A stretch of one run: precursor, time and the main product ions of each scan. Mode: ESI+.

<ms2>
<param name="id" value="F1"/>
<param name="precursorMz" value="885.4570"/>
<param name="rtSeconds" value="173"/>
<mz_array>215.136 216.139 268.162 272.158 339.236 385.241 386.244</mz_array>
<intensity_array>100.0 10.5 4.3 23.2 4.5 85.8 17.9</intensity_array>
</ms2>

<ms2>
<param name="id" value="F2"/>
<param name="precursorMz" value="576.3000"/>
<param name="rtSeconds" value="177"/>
<mz_array>110.069 120.079 126.053 155.091 175.089 183.147 195.111 207.122 216.096 217.118 218.125 226.117 235.117 245.127 247.129 249.096 259.134 266.124 314.169 315.169 331.160 363.177 391.171 419.716 428.213 429.215 500.235 573.314</mz_array>
<intensity_array>18.0 13.2 7.1 20.6 9.9 9.9 7.6 7.0 7.3 90.2 8.6 23.3 34.5 20.1 7.4 10.5 11.8 31.6 100.0 18.4 32.3 41.8 7.5 10.8 57.1 9.4 14.4 14.1</intensity_array>
</ms2>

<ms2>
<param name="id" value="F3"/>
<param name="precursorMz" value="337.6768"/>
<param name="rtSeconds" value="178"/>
<mz_array>84.043 115.085 130.048 136.074 137.075 143.116 144.118 147.074 171.111 227.100 233.126 234.130 244.127 245.131 261.121</mz_array>
<intensity_array>5.5 4.2 47.8 41.2 4.6 57.7 4.7 66.6 7.9 32.0 64.6 9.6 100.0 13.5 16.4</intensity_array>
</ms2>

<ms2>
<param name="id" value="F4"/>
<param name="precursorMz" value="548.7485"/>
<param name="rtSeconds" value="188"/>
<mz_array>84.042 101.068 129.065 159.090 167.081 183.148 195.074 198.086 209.055 209.089 213.087 223.072 226.081 229.122 229.153 230.155 240.097 241.081 243.106 244.093 258.107 337.112 351.128 354.141 355.123 369.139 466.160 483.183</mz_array>
<intensity_array>11.0 14.6 9.0 9.0 10.4 11.4 16.5 8.5 7.8 8.1 21.5 8.5 19.1 8.5 100.0 14.0 13.8 41.4 18.6 18.2 17.7 9.9 9.1 10.2 12.6 23.5 8.6 12.1</intensity_array>
</ms2>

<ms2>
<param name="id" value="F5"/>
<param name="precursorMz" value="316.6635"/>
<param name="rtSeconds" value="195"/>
<mz_array>84.077 86.094 104.051 110.070 118.057 120.076 127.083 129.100 130.063 141.099 144.082 146.059 155.080 156.079 159.089 170.059 171.075 175.087 178.136 186.123 188.069 189.076 195.105 205.097 217.077 235.119 302.149 303.153</mz_array>
<intensity_array>38.2 31.1 16.4 80.4 10.5 23.9 72.7 74.2 37.0 12.8 12.7 26.5 21.6 15.2 23.3 21.5 10.1 11.0 10.8 17.1 100.0 10.2 10.5 38.5 16.2 17.3 92.5 18.0</intensity_array>
</ms2>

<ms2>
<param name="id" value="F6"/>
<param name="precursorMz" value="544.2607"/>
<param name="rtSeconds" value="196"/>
<mz_array>102.052 116.068 127.084 136.075 143.115 147.073 155.081 171.075 171.112 173.126 183.147 197.090 197.123 201.119 211.143 217.120 219.076 233.128 234.130 244.128 261.122 262.125 268.166 279.133 300.190 314.170 326.133 376.183</mz_array>
<intensity_array>10.6 9.1 4.1 12.1 6.6 4.3 4.1 7.0 4.6 7.8 17.4 44.3 4.2 6.2 9.5 7.6 4.5 100.0 9.4 10.9 52.5 5.7 7.0 15.6 5.6 4.3 14.5 19.5</intensity_array>
</ms2>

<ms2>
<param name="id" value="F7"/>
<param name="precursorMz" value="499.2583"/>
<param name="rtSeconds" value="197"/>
<mz_array>110.069 129.100 155.090 156.077 181.096 183.147 191.080 195.112 199.107 209.091 217.117 218.121 266.123 272.141 296.158 302.161 314.169 315.174 318.156 328.677 346.149 347.153 363.176 364.174 446.214 447.216 474.209 475.212</mz_array>
<intensity_array>17.3 5.3 13.4 4.4 13.6 4.5 18.6 4.9 7.6 9.2 91.0 10.0 21.2 5.5 6.8 6.2 56.9 8.4 14.2 7.5 53.9 13.3 51.1 8.7 27.4 7.5 100.0 26.0</intensity_array>
</ms2>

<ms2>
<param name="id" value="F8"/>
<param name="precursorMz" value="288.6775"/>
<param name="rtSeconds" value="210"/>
<mz_array>95.058 110.069 111.073 116.069 138.065 178.132 179.135 206.127 223.154 224.155 251.150</mz_array>
<intensity_array>5.1 100.0 8.0 16.5 4.0 59.8 9.8 6.5 52.0 7.6 18.8</intensity_array>
</ms2>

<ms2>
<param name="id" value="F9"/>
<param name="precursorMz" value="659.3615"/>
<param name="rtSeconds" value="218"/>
<mz_array>217.139 245.121 246.125 268.174 392.194 489.249</mz_array>
<intensity_array>21.6 100.0 11.4 7.9 5.1 13.7</intensity_array>
</ms2>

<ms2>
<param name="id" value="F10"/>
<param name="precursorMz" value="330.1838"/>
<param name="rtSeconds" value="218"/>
<mz_array>102.052 103.053 110.072 116.075 120.083 121.087 130.049 141.103 143.120 146.102 148.062 152.085 167.100 169.097 169.133 171.114 174.130 197.114 208.080 217.138 217.208 218.141 225.107 227.101 245.127 245.190 245.221 246.125</mz_array>
<intensity_array>12.5 9.3 18.8 10.1 100.0 14.0 20.9 61.5 54.0 9.3 17.8 10.4 10.5 28.4 12.8 34.8 12.1 8.5 9.6 83.2 9.1 12.7 26.1 17.1 45.6 16.1 13.1 9.4</intensity_array>
</ms2>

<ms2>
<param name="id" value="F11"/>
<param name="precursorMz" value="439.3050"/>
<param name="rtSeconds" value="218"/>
<mz_array>86.097 98.061 126.056 183.151 211.150 229.161 230.164 326.215 327.217</mz_array>
<intensity_array>7.3 7.6 11.0 16.1 13.4 100.0 11.8 61.1 10.9</intensity_array>
</ms2>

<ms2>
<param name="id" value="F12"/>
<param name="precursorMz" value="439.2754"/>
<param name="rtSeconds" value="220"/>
<mz_array>126.057 183.154 211.150 229.161 230.164 326.217 327.221</mz_array>
<intensity_array>4.8 17.8 13.3 100.0 10.8 63.4 9.6</intensity_array>
</ms2>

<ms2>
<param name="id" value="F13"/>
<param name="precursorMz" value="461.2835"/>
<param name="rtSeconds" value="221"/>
<mz_array>98.056 110.068 116.068 126.054 155.093 157.092 167.118 169.130 175.117 178.129 183.145 197.126 199.102 211.140 213.122 215.135 217.127 223.149 227.104 229.155 235.115 245.119 251.150 263.135 264.139 360.189 361.193 362.193</mz_array>
<intensity_array>6.3 14.7 4.8 7.4 4.6 7.8 6.7 17.7 5.1 5.6 10.8 13.7 5.5 5.3 5.0 4.6 5.2 11.3 4.8 18.2 4.6 5.0 10.6 100.0 22.5 68.4 16.6 5.1</intensity_array>
</ms2>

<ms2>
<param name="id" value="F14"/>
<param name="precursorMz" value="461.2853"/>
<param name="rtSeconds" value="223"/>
<mz_array>86.095 110.068 120.075 126.051 129.099 141.103 157.094 166.083 167.115 169.129 183.144 187.074 195.113 197.126 198.124 201.122 211.143 217.128 223.149 226.118 229.102 229.151 244.130 251.150 263.136 264.140 360.188 361.192</mz_array>
<intensity_array>5.1 13.2 6.9 9.8 7.8 4.2 4.2 5.0 6.2 16.8 12.8 4.1 9.9 17.4 4.9 4.7 5.2 4.8 8.4 4.6 5.8 15.3 5.1 7.0 100.0 18.8 50.4 12.6</intensity_array>
</ms2>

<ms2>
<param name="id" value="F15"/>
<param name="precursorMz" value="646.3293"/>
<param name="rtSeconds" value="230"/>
<mz_array>104.051 171.110 175.107 181.096 199.106 201.105 207.100 209.091 217.135 218.140 227.101 229.099 245.131 288.190 340.131 341.134 342.131 342.183 358.141 359.143 425.220 426.223 443.232 447.223 453.215 471.225 510.234 646.326</mz_array>
<intensity_array>20.0 4.6 5.5 10.8 22.7 9.8 4.6 23.1 42.7 5.3 19.4 13.5 10.2 9.6 100.0 16.4 5.6 4.6 20.9 5.3 30.7 7.6 5.0 11.7 12.6 12.2 8.1 6.3</intensity_array>
</ms2>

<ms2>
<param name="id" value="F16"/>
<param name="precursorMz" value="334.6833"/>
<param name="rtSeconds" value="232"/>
<mz_array>86.093 96.078 98.021 110.027 110.069 115.085 120.078 125.068 138.090 139.085 141.100 156.101 157.105 167.078 183.112 183.147 184.105 195.075 201.122 202.127 212.103 229.152 230.154 239.138 263.142 264.128 267.131 309.141</mz_array>
<intensity_array>8.9 8.1 8.1 6.7 6.5 6.1 23.9 29.5 6.7 6.3 14.3 39.4 7.6 42.6 6.1 10.1 28.3 15.9 100.0 7.6 34.6 34.1 12.5 9.9 6.0 6.6 7.0 19.5</intensity_array>
</ms2>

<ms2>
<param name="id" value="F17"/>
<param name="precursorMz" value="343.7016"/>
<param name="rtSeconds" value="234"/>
<mz_array>112.085 113.068 120.079 127.085 140.080 152.080 154.095 155.079 156.078 157.106 169.107 170.110 180.076 183.147 186.133 197.103 198.106 214.128 215.130 217.131 225.094 229.154 230.158 294.156 295.184 310.199 311.182 312.178</mz_array>
<intensity_array>24.6 8.6 11.3 22.8 8.6 6.8 15.6 33.1 5.6 11.9 63.5 6.4 4.8 4.2 48.7 47.9 4.6 100.0 11.6 18.6 5.4 28.1 6.8 5.8 4.2 5.5 17.7 4.5</intensity_array>
</ms2>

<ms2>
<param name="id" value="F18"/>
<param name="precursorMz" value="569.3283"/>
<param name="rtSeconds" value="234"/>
<mz_array>129.100 147.111 169.132 170.136 197.127 198.125 213.086 226.118 230.111 231.169 241.081 243.133 255.096 262.139 328.221 329.225 338.135 339.138 339.200 356.215 359.191 360.194 371.190 409.207 468.244 469.250 519.795 520.297</mz_array>
<intensity_array>7.2 8.1 100.0 9.3 52.0 16.4 18.0 44.4 13.0 10.9 9.9 12.8 8.2 23.5 37.2 7.0 34.7 7.1 14.7 6.9 48.5 10.0 6.4 11.2 20.3 7.1 16.7 12.8</intensity_array>
</ms2>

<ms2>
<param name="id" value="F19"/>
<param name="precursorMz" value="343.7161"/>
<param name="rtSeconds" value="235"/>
<mz_array>112.091 113.074 120.084 127.090 140.087 152.086 154.102 155.087 156.083 157.113 169.114 170.118 186.141 187.145 197.110 198.113 214.137 215.137 217.142 225.107 229.164 274.164 294.169 310.210 311.192</mz_array>
<intensity_array>34.3 7.2 8.7 25.8 9.2 7.7 11.2 33.2 7.2 17.2 81.7 6.9 41.3 7.1 67.7 6.4 100.0 9.1 26.9 9.1 25.6 4.2 6.3 5.1 13.8</intensity_array>
</ms2>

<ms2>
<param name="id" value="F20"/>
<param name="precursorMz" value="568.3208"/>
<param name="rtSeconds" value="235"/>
<mz_array>129.107 169.139 170.142 195.082 197.135 198.132 213.095 226.126 227.113 229.164 230.122 231.123 231.179 241.091 243.143 255.106 262.149 292.140 328.236 329.237 338.147 339.150 339.214 359.208 409.223 437.218 468.264 469.269</mz_array>
<intensity_array>5.3 100.0 9.7 5.2 35.9 9.4 19.1 28.8 4.4 4.4 62.8 6.5 7.7 11.3 6.2 5.1 6.7 4.2 32.7 6.2 28.9 4.5 14.2 13.2 11.0 6.1 23.4 5.8</intensity_array>
</ms2>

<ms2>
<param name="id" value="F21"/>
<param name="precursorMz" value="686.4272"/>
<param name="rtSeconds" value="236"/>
<mz_array>112.090 155.088 157.114 169.114 169.138 183.157 197.111 198.123 211.146 215.149 217.139 229.163 230.118 230.168 243.142 244.146 245.135 341.189 413.245 414.238 430.277 441.234 556.328 573.321 574.353 669.410 670.387 670.431</mz_array>
<intensity_array>11.4 23.6 25.0 39.1 17.6 15.5 35.9 13.5 19.4 15.9 16.1 100.0 29.7 12.3 28.2 16.3 12.3 16.8 28.0 11.5 13.7 20.2 24.9 44.6 21.5 41.3 16.1 20.6</intensity_array>
</ms2>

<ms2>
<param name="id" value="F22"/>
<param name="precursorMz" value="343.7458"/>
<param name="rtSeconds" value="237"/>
<mz_array>110.074 112.089 113.073 116.072 120.084 127.090 140.085 152.085 154.102 155.087 156.082 157.113 164.086 169.114 170.119 180.082 183.157 186.141 187.144 197.111 214.138 215.141 217.141 225.106 229.164 274.165 310.208 311.195</mz_array>
<intensity_array>9.1 41.3 6.7 9.5 8.7 21.8 16.3 8.1 12.3 26.4 17.3 13.3 12.5 81.0 9.9 5.3 6.4 42.2 6.1 43.4 100.0 8.5 17.4 22.7 30.8 6.9 5.8 18.3</intensity_array>
</ms2>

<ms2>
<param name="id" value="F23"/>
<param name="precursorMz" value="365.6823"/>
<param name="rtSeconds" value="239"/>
<mz_array>84.079 104.051 120.079 122.058 129.101 130.085 147.111 167.080 168.082 195.075 215.084 217.132 218.137 226.153 244.164 245.125 245.168</mz_array>
<intensity_array>7.4 5.9 18.2 9.2 16.2 18.8 31.2 100.0 7.9 6.7 4.6 32.6 5.2 15.7 81.8 8.3 10.0</intensity_array>
</ms2>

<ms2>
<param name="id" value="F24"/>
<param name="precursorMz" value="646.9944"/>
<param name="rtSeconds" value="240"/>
<mz_array>110.070 120.078 183.147 195.111 212.139 226.118 235.116 266.123 278.148 296.159 315.150 323.172 331.159 363.177 395.227 405.722 419.718 420.218 428.212 429.217 468.247 500.237 526.269 558.291 567.295 616.830 617.331 628.295</mz_array>
<intensity_array>17.9 32.0 20.1 24.8 16.7 37.0 26.7 37.5 31.0 23.9 15.9 28.6 49.8 44.3 24.1 14.6 33.8 16.5 100.0 20.6 20.4 15.5 15.8 20.1 15.2 28.4 14.5 23.4</intensity_array>
</ms2>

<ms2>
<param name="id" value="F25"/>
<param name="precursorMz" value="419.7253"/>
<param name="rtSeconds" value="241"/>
<mz_array>120.079 127.085 133.059 138.125 155.079 156.083 183.147 184.151 213.085 217.132 218.134 224.137 230.112 231.115 240.169 245.127 246.130 252.133 257.127 285.195 302.149 337.222 338.225 342.178 365.217 371.206 399.201 400.202</mz_array>
<intensity_array>12.2 16.4 10.6 7.4 100.0 7.0 70.0 8.1 37.8 69.9 10.9 6.9 96.8 7.3 25.7 39.6 6.7 38.6 5.0 6.4 8.1 54.4 11.3 4.5 15.6 5.5 25.9 5.7</intensity_array>
</ms2>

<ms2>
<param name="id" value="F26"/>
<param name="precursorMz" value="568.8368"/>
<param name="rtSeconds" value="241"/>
<mz_array>115.084 129.100 133.059 169.132 185.090 186.122 197.127 198.122 213.085 215.137 226.117 227.119 230.112 231.114 242.148 243.134 262.139 266.148 284.122 339.202 340.203 359.191 397.209 440.247 468.244 469.245 553.332 567.314</mz_array>
<intensity_array>4.2 6.6 5.7 6.0 4.2 12.7 6.6 10.1 21.5 4.0 47.0 5.7 100.0 11.7 4.6 8.2 10.8 4.1 10.7 23.2 5.9 14.1 6.7 5.5 40.1 11.3 5.1 5.3</intensity_array>
</ms2>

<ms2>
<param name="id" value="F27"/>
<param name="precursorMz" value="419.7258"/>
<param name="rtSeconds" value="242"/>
<mz_array>120.079 127.085 133.058 138.125 155.080 156.083 172.110 183.147 184.150 211.142 213.086 217.132 218.135 224.138 230.112 231.116 240.170 245.127 246.131 252.133 285.197 302.149 337.223 338.226 365.218 371.206 399.201 400.204</mz_array>
<intensity_array>12.2 19.1 11.4 6.0 100.0 8.6 4.0 65.1 6.3 4.8 34.5 69.0 9.1 5.3 90.2 8.7 22.2 38.2 5.9 32.3 5.2 10.2 46.4 6.6 12.8 6.8 23.5 5.6</intensity_array>
</ms2>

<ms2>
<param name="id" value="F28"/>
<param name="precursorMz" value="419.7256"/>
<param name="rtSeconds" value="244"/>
<mz_array>120.079 127.084 133.059 138.125 155.080 156.083 183.148 184.150 213.085 217.132 218.136 230.113 231.115 240.169 245.127 246.129 252.133 253.136 257.125 284.140 285.197 302.149 337.222 338.225 365.216 371.205 399.202 400.201</mz_array>
<intensity_array>10.5 15.9 11.2 6.4 100.0 5.9 54.6 7.3 31.2 67.9 9.4 88.9 9.7 22.0 35.9 6.5 23.9 4.7 5.2 4.4 4.8 9.2 46.6 10.4 14.8 5.3 21.2 5.6</intensity_array>
</ms2>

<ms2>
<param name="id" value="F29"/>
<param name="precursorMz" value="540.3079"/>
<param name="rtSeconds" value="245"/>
<mz_array>86.094 126.052 141.101 155.116 183.111 183.147 195.111 200.138 201.140 211.142 215.137 216.141 228.133 230.112 294.181 308.195 312.190 316.186 365.218 391.233 409.243 426.271 440.251 519.293 537.302 538.306</mz_array>
<intensity_array>4.4 4.2 8.2 17.6 14.1 10.5 8.4 75.4 8.3 10.4 100.0 11.0 9.8 6.9 7.1 16.0 6.5 5.9 4.6 10.2 13.6 6.6 4.5 4.4 12.2 4.4</intensity_array>
</ms2>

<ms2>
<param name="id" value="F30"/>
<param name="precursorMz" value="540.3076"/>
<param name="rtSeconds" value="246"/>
<mz_array>86.094 126.053 141.100 155.116 167.117 183.111 183.148 195.111 200.138 201.140 211.143 212.103 215.137 216.141 228.133 230.112 294.180 308.195 312.191 316.184 365.216 391.232 409.243 426.269 440.248 509.307 519.293 537.302</mz_array>
<intensity_array>7.2 5.0 9.7 18.3 4.7 16.0 12.4 8.9 75.8 7.2 11.1 4.1 100.0 11.6 9.3 6.3 7.7 17.4 8.2 5.3 4.1 10.4 15.0 7.4 4.5 4.3 4.3 14.1</intensity_array>
</ms2>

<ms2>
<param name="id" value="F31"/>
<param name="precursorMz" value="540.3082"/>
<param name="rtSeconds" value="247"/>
<mz_array>86.095 126.053 126.090 141.101 155.116 167.117 183.111 183.148 195.112 200.138 201.140 211.143 215.137 216.140 228.133 230.112 294.180 308.195 312.191 316.185 365.217 391.232 409.243 426.269 440.249 519.292 537.302</mz_array>
<intensity_array>6.8 4.7 4.6 9.1 18.0 5.4 13.7 11.9 8.8 77.5 6.9 10.9 100.0 12.2 8.9 7.8 6.6 16.5 7.3 5.8 4.0 10.5 14.6 7.4 5.2 5.1 12.4</intensity_array>
</ms2>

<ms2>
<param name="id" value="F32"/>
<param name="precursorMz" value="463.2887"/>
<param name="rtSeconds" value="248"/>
<mz_array>86.092 102.051 110.069 115.085 116.069 118.086 129.100 155.080 169.129 183.148 197.126 198.122 211.143 214.153 215.136 217.131 226.117 227.118 228.171 231.167 242.148 243.134 311.206 339.201 340.204 353.177 371.187 453.273</mz_array>
<intensity_array>6.8 6.2 7.1 14.8 4.9 4.9 24.0 5.4 6.3 11.9 10.8 22.7 5.2 7.4 17.6 7.5 100.0 15.5 7.7 5.4 4.8 9.2 9.7 35.5 5.1 5.6 5.5 10.2</intensity_array>
</ms2>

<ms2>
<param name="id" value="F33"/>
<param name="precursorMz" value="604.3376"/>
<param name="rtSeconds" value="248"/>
<mz_array>130.048 147.075 164.081 173.126 183.148 195.111 198.124 201.121 211.143 226.118 229.154 231.099 248.124 249.169 277.165 308.196 312.166 340.160 341.162 409.242 425.249 453.245 454.249 458.257 537.304 555.312 556.315 602.361</mz_array>
<intensity_array>25.5 43.4 21.2 23.4 28.5 11.1 12.2 10.3 26.6 63.5 11.4 10.7 61.2 11.5 24.7 16.4 12.6 74.4 14.3 15.4 15.1 42.9 11.0 15.4 14.0 100.0 27.7 11.9</intensity_array>
</ms2>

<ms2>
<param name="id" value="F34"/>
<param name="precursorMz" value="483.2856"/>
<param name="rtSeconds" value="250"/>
<mz_array>86.093 101.068 120.077 126.053 155.079 167.081 167.117 169.132 183.148 195.113 211.142 215.137 216.140 230.113 294.179 308.195 309.197 312.189 391.230 409.245 426.272 440.248</mz_array>
<intensity_array>4.0 4.1 4.0 5.7 4.7 4.5 5.2 6.2 30.2 8.4 33.4 100.0 11.6 5.8 7.8 17.4 4.2 6.9 11.0 10.2 5.1 5.1</intensity_array>
</ms2>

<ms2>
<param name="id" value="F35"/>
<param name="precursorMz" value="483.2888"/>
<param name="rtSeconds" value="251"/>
<mz_array>167.092 167.119 183.082 183.147 183.210 195.074 195.124 211.145 212.099 212.139 212.161 215.083 215.138 216.144 217.140 226.117 294.163 308.201 309.157 311.214 312.180 313.165 316.196 391.237 409.253 426.234 426.274 440.269</mz_array>
<intensity_array>5.9 5.8 5.2 20.9 7.3 5.2 8.4 20.8 7.8 5.2 6.9 8.6 100.0 12.7 7.0 4.8 7.5 20.5 5.2 5.2 11.0 5.8 4.6 10.7 12.7 5.8 7.0 7.2</intensity_array>
</ms2>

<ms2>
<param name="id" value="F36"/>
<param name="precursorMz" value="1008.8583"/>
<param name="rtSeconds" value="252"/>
<mz_array>468.228 468.279 468.489 567.189 567.296 567.358 567.605 680.046 680.091 680.135 680.206 680.379 680.452 680.621 680.674 680.750 681.376 681.452 751.443 779.155 779.444 779.524 779.786 780.450 780.533 780.768 781.451 781.529</mz_array>
<intensity_array>9.3 11.6 10.8 8.6 22.5 20.5 11.1 12.2 12.1 11.6 12.7 50.9 52.4 12.1 14.0 14.1 18.9 17.7 9.4 18.7 100.0 95.2 15.9 40.3 41.6 9.3 10.7 9.3</intensity_array>
</ms2>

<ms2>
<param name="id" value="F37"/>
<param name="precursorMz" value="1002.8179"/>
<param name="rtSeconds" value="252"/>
<mz_array>169.127 197.109 215.131 215.150 292.132 292.147 310.210 367.240 421.163 421.260 541.290 567.331 581.363 581.461 582.382 617.293 618.276 618.336 680.411 702.398 710.402 710.448 730.388 731.387 751.357 779.452 787.412 788.411</mz_array>
<intensity_array>17.0 14.4 17.2 14.7 21.4 21.0 19.7 16.0 43.0 17.6 28.3 19.0 100.0 19.5 35.3 47.1 13.7 15.2 24.4 16.0 18.6 15.9 74.5 34.7 15.4 45.7 63.5 29.5</intensity_array>
</ms2>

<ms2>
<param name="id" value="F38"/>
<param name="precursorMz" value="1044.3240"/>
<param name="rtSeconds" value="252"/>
<mz_array>215.140 226.119 229.157 230.114 308.199 325.188 409.242 427.255 428.218 468.246 489.242 567.311 581.335 638.355 680.402 681.407 751.370 752.374 779.472 780.473 781.469 852.489 853.493 865.477 866.487 1008.580 1009.581 1010.593</mz_array>
<intensity_array>8.6 8.1 9.3 11.3 10.0 7.9 8.8 15.4 20.0 10.0 6.6 15.5 8.5 10.7 32.9 12.7 24.1 7.7 66.4 33.0 7.1 49.7 19.3 12.7 9.3 100.0 48.1 12.9</intensity_array>
</ms2>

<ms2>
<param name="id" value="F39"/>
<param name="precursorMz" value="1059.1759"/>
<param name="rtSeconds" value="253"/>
<mz_array>173.126 186.126 214.119 229.159 263.144 284.120 360.188 397.212 428.216 489.235 496.275 555.311 567.313 610.325 680.408 681.410 709.417 710.395 751.367 752.380 779.471 780.481 838.447 1008.577 1009.580 1010.566 1030.551 1056.552</mz_array>
<intensity_array>36.5 41.7 40.1 29.5 24.5 38.5 26.9 44.5 53.5 33.9 23.5 24.2 26.2 26.1 28.0 24.0 25.9 25.4 100.0 23.4 78.4 36.8 26.9 82.3 66.3 23.1 23.7 28.9</intensity_array>
</ms2>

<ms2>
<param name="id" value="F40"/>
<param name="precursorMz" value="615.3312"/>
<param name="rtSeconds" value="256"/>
<mz_array>120.078 136.074 137.077 155.080 183.148 211.142 213.084 217.132 218.135 226.118 229.152 230.113 235.142 244.128 245.128 246.132 252.132 262.138 263.136 337.221 338.225 341.180 359.191 360.191 362.203 365.217 484.264 484.764</mz_array>
<intensity_array>21.6 83.7 10.7 33.6 38.9 13.1 13.7 100.0 13.6 10.7 10.0 14.4 65.0 38.9 46.6 12.1 24.2 23.4 29.2 61.5 11.6 44.7 88.1 21.9 17.6 40.6 18.3 11.4</intensity_array>
</ms2>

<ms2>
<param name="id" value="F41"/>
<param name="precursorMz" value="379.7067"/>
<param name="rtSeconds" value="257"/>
<mz_array>118.085 120.079 141.100 143.116 169.096 169.132 171.111 183.111 197.125 199.106 217.132 218.134 227.101 229.117 245.127 246.130 268.164 298.153 316.165 326.171 344.182</mz_array>
<intensity_array>11.0 18.9 9.9 19.3 12.3 8.9 15.5 15.9 6.2 36.6 100.0 13.3 30.7 20.7 40.8 5.9 16.4 5.0 5.2 6.8 13.3</intensity_array>
</ms2>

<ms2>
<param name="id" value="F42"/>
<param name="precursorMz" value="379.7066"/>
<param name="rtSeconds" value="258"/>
<mz_array>102.053 118.084 120.079 141.101 143.116 169.096 169.132 171.111 183.111 197.128 199.107 200.109 217.132 218.136 227.101 229.116 245.127 246.131 268.164 298.153 316.164 326.172 344.179</mz_array>
<intensity_array>5.6 11.8 20.9 10.7 16.8 12.8 9.8 17.6 18.1 8.9 33.6 4.2 100.0 15.4 29.4 17.8 42.2 5.8 14.6 4.4 4.8 5.1 11.2</intensity_array>
</ms2>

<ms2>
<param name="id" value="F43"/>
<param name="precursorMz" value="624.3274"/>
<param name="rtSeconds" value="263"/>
<mz_array>116.068 120.079 136.074 217.132 218.135 235.142 245.127 246.130 261.124 263.137 264.141 360.191 361.193 540.006 622.029</mz_array>
<intensity_array>9.3 5.1 21.0 100.0 14.2 23.3 66.7 11.1 4.2 40.1 7.0 31.4 7.9 6.5 51.6</intensity_array>
</ms2>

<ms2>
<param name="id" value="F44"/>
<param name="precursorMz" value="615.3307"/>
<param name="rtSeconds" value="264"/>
<mz_array>102.053 136.073 147.110 155.080 183.147 197.126 213.086 217.133 235.142 241.078 243.132 244.130 245.127 252.134 259.088 262.138 263.138 337.222 338.221 341.178 354.166 359.191 360.192 362.203 365.218 484.273 577.302 609.338</mz_array>
<intensity_array>11.8 68.0 14.5 35.5 25.9 24.9 10.7 70.5 58.5 9.9 17.2 13.7 30.7 23.6 9.6 51.9 24.0 61.2 14.3 10.8 10.9 100.0 22.6 9.0 43.9 8.8 10.5 15.2</intensity_array>
</ms2>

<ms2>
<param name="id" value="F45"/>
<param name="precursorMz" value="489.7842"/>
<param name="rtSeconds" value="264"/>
<mz_array>86.093 115.082 173.127 174.130 183.147 195.113 198.123 200.136 201.125 226.117 227.116 229.155 230.156 243.108 295.141 312.167 323.140 326.206 327.216 340.159 341.158 408.221 425.254 436.217 437.211 453.243 454.239 454.262</mz_array>
<intensity_array>4.3 8.5 49.9 4.9 5.9 5.3 16.5 4.8 8.7 75.7 9.6 100.0 16.1 11.1 4.5 12.2 8.2 46.4 8.8 70.7 13.6 7.3 13.7 6.0 7.3 24.5 4.7 5.4</intensity_array>
</ms2>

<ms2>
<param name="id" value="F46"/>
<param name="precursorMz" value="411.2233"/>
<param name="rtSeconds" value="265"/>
<mz_array>84.043 102.054 127.085 129.064 155.080 167.080 169.132 170.135 195.075 197.126 198.129 213.085 215.137 216.143 217.135 241.080 254.150 255.095 272.159 292.129 310.212 338.132 339.242 367.236 409.207</mz_array>
<intensity_array>7.5 7.9 13.7 4.5 18.4 22.5 100.0 10.1 25.8 37.9 5.1 17.4 55.2 8.6 4.0 8.0 5.3 7.7 15.7 6.2 6.7 15.9 4.5 16.3 9.2</intensity_array>
</ms2>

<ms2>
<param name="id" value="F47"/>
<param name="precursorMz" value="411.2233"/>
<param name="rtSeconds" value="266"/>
<mz_array>84.042 102.054 127.084 155.079 167.080 169.132 170.133 195.076 197.126 213.086 215.138 216.134 226.107 241.081 254.149 255.093 272.159 292.136 310.215 338.132 367.235 409.210</mz_array>
<intensity_array>8.7 7.8 12.4 17.0 16.2 100.0 9.0 18.2 34.3 11.5 36.3 6.0 4.0 6.7 6.4 5.0 13.0 6.6 6.5 12.3 14.4 5.6</intensity_array>
</ms2>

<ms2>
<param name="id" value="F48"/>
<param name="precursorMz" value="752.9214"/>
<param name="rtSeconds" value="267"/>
<mz_array>173.127 215.137 216.140 226.118 229.153 230.112 308.195 316.185 340.159 341.163 357.186 409.243 425.250 426.252 453.245 454.246 522.267 537.301 540.276 610.354 620.338 625.366 635.351 636.341 638.350 639.354 653.359 654.364</mz_array>
<intensity_array>6.5 100.0 10.6 23.4 7.6 6.5 6.4 11.6 39.9 6.6 5.5 6.4 12.6 5.0 32.7 7.9 8.0 10.0 7.9 4.8 8.1 5.6 11.5 9.4 24.6 7.8 25.7 9.8</intensity_array>
</ms2>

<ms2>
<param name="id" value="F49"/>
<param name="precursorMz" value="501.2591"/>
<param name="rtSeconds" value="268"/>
<mz_array>120.078 133.059 136.074 155.079 173.126 183.147 198.123 204.136 211.140 213.084 215.137 217.132 226.119 229.153 230.112 231.115 233.126 240.168 245.126 252.133 261.122 301.189 337.222 340.160 341.163 365.215 408.193 453.243</mz_array>
<intensity_array>9.8 7.0 16.0 29.0 26.0 37.2 6.6 7.8 6.5 31.0 29.6 14.4 21.5 9.7 100.0 14.4 12.9 10.0 15.5 15.2 20.3 10.7 32.2 25.2 6.6 12.7 10.9 9.5</intensity_array>
</ms2>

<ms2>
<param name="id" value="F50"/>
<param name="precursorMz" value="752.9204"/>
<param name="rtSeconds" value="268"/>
<mz_array>173.126 198.121 215.137 216.140 226.117 230.112 308.194 316.185 340.159 341.163 357.189 391.232 409.243 425.251 426.250 453.246 454.243 522.273 523.266 537.301 540.273 620.341 635.352 636.340 638.354 639.348 653.356 654.360</mz_array>
<intensity_array>6.6 5.1 100.0 12.9 25.3 8.3 6.6 10.5 40.3 7.7 5.2 5.5 6.8 11.2 6.0 28.1 7.5 7.8 5.1 9.4 7.0 7.3 10.2 8.9 19.5 6.8 20.7 7.4</intensity_array>
</ms2>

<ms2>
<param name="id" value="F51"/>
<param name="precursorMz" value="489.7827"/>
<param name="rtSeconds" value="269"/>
<mz_array>86.094 115.083 116.067 134.069 173.126 174.129 183.148 195.111 198.120 206.088 211.141 226.117 227.120 229.153 230.156 243.106 247.153 275.147 295.139 312.164 323.132 326.206 327.202 340.159 341.160 425.247 437.211 453.246</mz_array>
<intensity_array>7.8 10.8 11.7 11.7 54.2 5.5 23.3 9.1 15.0 5.6 11.6 64.8 14.0 100.0 14.5 12.8 16.1 6.7 6.6 8.4 8.5 47.8 6.7 78.4 15.1 11.7 6.4 17.0</intensity_array>
</ms2>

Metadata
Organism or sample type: Staphylococcus aureus
Mass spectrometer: impact
Study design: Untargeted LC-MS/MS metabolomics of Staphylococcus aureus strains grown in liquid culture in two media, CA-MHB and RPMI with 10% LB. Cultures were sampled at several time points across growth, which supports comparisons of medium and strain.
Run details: medium: CA-MHB; method: positive polarity, MS2; strain: LAC; time: 3.0 h
Project: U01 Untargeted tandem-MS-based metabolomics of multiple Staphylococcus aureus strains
